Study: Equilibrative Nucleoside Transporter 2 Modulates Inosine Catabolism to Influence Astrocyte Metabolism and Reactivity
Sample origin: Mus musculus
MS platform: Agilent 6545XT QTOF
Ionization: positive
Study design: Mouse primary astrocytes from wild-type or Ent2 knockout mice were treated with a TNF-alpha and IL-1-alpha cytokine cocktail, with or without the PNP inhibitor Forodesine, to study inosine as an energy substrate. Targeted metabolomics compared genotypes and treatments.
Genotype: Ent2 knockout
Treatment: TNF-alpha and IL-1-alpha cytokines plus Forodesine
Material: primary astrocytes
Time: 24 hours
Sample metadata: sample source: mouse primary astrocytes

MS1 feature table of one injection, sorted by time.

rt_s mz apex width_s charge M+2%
165 398.032 1.4e3 8 - -
165 91.054 1.1e3 7 - -
165 123.044 1.0e3 7 - -
165 119.049 5.9e2 8 - -
165 214.191 5.6e2 4 - -
165 276.101 5.3e2 6 - -
165 147.077 4.8e2 4 - -
165 129.066 4.2e2 3 - -
165 154.087 3.8e2 6 - -
165 539.020 3.2e2 3 - -
165 171.149 3.0e2 4 - -
166 234.127 8.1e2 2 - -
166 795.056 7.1e2 6 - -
166 189.087 5.7e2 5 - -
166 817.037 4.2e2 5 - -
166 147.044 4.1e2 6 - -
166 648.061 3.4e2 4 - -
166 127.025 9.0e2 7 - -
166 94.023 8.8e2 2 - -
166 112.095 4.4e2 18 - -
166 78.985 3.5e2 12 - -
167 420.014 1.3e3 9 - -
167 153.138 7.4e2 5 - -
167 222.196 7.2e2 3 - -
167 222.112 6.5e2 14 - -
167 111.044 4.6e2 3 - -
167 457.969 4.0e2 7 - -
167 121.064 3.7e2 7 - -
167 228.193 3.3e2 7 - -
167 95.049 5.9e2 10 - -
167 124.076 5.0e2 5 - -
167 393.285 3.5e2 5 - -
168 110.096 1.0e3 9 - -
168 172.145 9.5e2 2 - -
168 103.955 9.5e2 12 - -
168 208.180 7.6e2 2 - -
168 295.000 7.4e2 8 - -
168 545.028 5.5e2 8 - -
168 435.987 4.7e2 8 - -
168 128.107 4.5e2 2 - -
168 166.060 3.9e2 6 - -
168 143.154 3.0e2 6 - -
168 166.134 8.1e2 5 - -
168 174.160 6.8e2 5 - -
168 55.054 6.4e2 12 - -
168 127.086 4.2e2 2 - -
168 421.328 3.6e2 11 - -
168 142.086 3.4e2 2 - -
168 142.142 3.2e2 4 - -
169 110.071 9.7e2 14 - -
169 201.159 8.8e2 2 - -
169 359.123 4.9e2 8 - -
169 335.106 4.3e2 3 - -
169 105.954 4.1e2 12 - -
169 196.143 3.4e2 9 - -
169 342.238 4.6e2 10 - -
169 180.102 4.0e2 13 - -
169 82.914 3.1e2 7 - -
170 316.982 1.0e3 20 - -
170 140.119 6.9e2 2 - -
174 226.091 8.6e2 5 - -
175 138.055 1.2e3 4 - -
175 93.011 1.4e3 8 - -
175 241.154 1.4e3 22 - -
175 165.054 1.4e3 5 - -
175 342.232 5.8e2 4 - -
175 229.155 4.6e2 20 - -
176 200.095 1.4e3 7 - -
176 262.165 6.3e2 4 - -
176 119.049 4.8e2 2 - -
176 156.113 3.4e2 5 - -
176 182.082 1.4e3 5 - -
176 123.044 6.8e2 4 - -
177 104.082 1.0e3 4 - -
177 77.038 4.2e2 7 - -
177 95.049 3.4e2 2 - -
177 144.102 1.2e3 5 - -
177 122.081 9.0e2 7 - -
177 91.054 5.3e2 6 - -
177 125.071 4.8e2 7 - -
177 427.376 4.7e2 4 - -
177 479.951 4.3e2 6 - -
177 139.051 4.2e2 5 - -
177 74.096 3.9e2 4 - -
177 167.107 3.8e2 6 - -
178 55.054 5.4e2 20 - -
178 143.018 5.4e2 7 - -
178 223.977 4.3e2 5 - -
178 189.018 3.9e2 11 - -
178 122.096 3.9e2 6 - -
178 139.095 3.6e2 5 - -
178 125.025 3.4e2 3 - -
178 162.113 3.1e2 5 - -
178 399.347 3.0e2 5 - -
178 130.085 2.9e2 5 - -
178 201.933 2.8e2 4 - -
178 104.071 1.1e3 6 - -
178 81.070 5.3e2 5 - -
178 310.966 4.7e2 7 - -
178 262.122 4.1e2 4 - -
178 95.086 3.6e2 5 - -
178 83.998 3.5e2 4 - -
178 375.098 3.1e2 4 - -
179 196.144 6.1e2 5 - -
179 103.086 5.8e2 6 - -
179 457.966 4.3e2 6 - -
179 100.076 3.9e2 5 - -
179 128.070 3.9e2 4 - -
179 105.954 3.4e2 5 - -
179 84.996 3.1e2 4 - -
179 99.044 2.7e2 6 - -
179 106.087 7.1e2 11 - -
179 294.999 6.6e2 8 - -
179 359.124 5.6e2 14 - -
179 201.101 4.1e2 6 - -
179 149.023 3.3e2 2 - -
179 113.060 3.0e2 3 - -
180 435.985 4.7e2 11 - -
180 296.243 4.6e2 19 - -
180 79.054 3.9e2 2 - -
180 168.043 3.4e2 4 - -
180 567.009 3.2e2 3 - -
180 120.102 1.4e3 5 - -
180 545.027 6.2e2 11 - -
180 361.190 5.6e2 6 - -
180 102.091 5.5e2 13 - -
180 817.037 3.9e2 4 - -
181 420.014 1.1e3 12 - -
181 273.016 9.5e2 8 - -
181 670.041 8.5e2 7 - -
181 297.160 5.7e2 3 - -
181 288.289 3.7e2 18 - -
181 160.108 3.3e2 7 - -
181 80.050 2.5e2 2 - -
181 795.055 9.6e2 7 1 -
181 81.913 3.9e2 4 - -
182 163.974 1.3e3 9 - -
182 413.999 7.0e2 7 - -
182 524.047 5.5e2 5 - -
182 811.028 3.1e2 4 - -
182 648.059 8.8e2 5 - -
182 585.553 3.5e2 3 - -
182 82.914 2.7e2 4 - -
183 376.050 1.3e3 4 - -
183 1023.102 7.5e2 3 1 -
183 751.093 7.3e2 3 - -
183 876.108 5.8e2 2 - -
183 898.087 4.6e2 2 - -
183 539.019 5.5e2 5 - -
183 288.983 5.4e2 11 - -
183 400.026 2.9e2 3 - -
183 140.126 2.8e2 11 - -
184 525.043 6.1e2 6 - -
184 131.118 1.3e3 7 - -
184 150.000 3.5e2 5 - -
185 83.911 1.3e3 22 - -
185 129.102 7.3e2 20 - -
185 85.910 6.3e2 20 - -
185 316.982 9.6e2 4 - -
185 205.060 3.9e2 9 - -
185 78.034 3.6e2 6 - -
185 91.054 2.4e2 2 - -
186 185.960 1.4e3 3 - -
186 186.160 1.1e3 6 - -
186 271.158 8.5e2 9 - -
186 332.955 6.1e2 2 - -
186 111.055 4.0e2 9 - -
186 84.996 3.5e2 5 - -
186 248.149 8.7e2 9 - -
186 79.054 2.9e2 4 - -
187 90.110 7.0e2 11 - -
187 100.076 6.9e2 10 - -
187 95.061 6.4e2 15 - -
187 202.180 6.2e2 21 - -
187 93.057 5.0e2 9 - -
187 202.102 4.3e2 3 - -
187 175.102 3.3e2 2 - -
187 92.050 1.4e3 10 - -
187 101.008 5.6e2 10 - -
187 304.168 5.1e2 6 - -
187 148.097 4.2e2 7 - -
187 160.181 3.3e2 3 - -
187 108.080 3.2e2 8 - -
188 96.081 8.4e2 12 - -
188 222.113 6.6e2 12 - -
188 83.999 3.7e2 7 - -
188 103.086 8.1e2 8 - -
188 93.070 5.8e2 12 - -
188 167.107 5.0e2 10 - -
188 56.049 3.6e2 7 - -
189 90.091 1.1e3 6 - -
189 103.955 1.0e3 12 - -
189 110.071 8.6e2 10 - -
189 198.087 5.9e2 4 - -
189 91.054 5.5e2 6 - -
189 121.102 3.6e2 8 - -
189 113.115 1.1e3 13 - -
189 97.065 7.7e2 10 - -
189 109.076 7.7e2 11 - -
189 149.024 4.7e2 9 - -
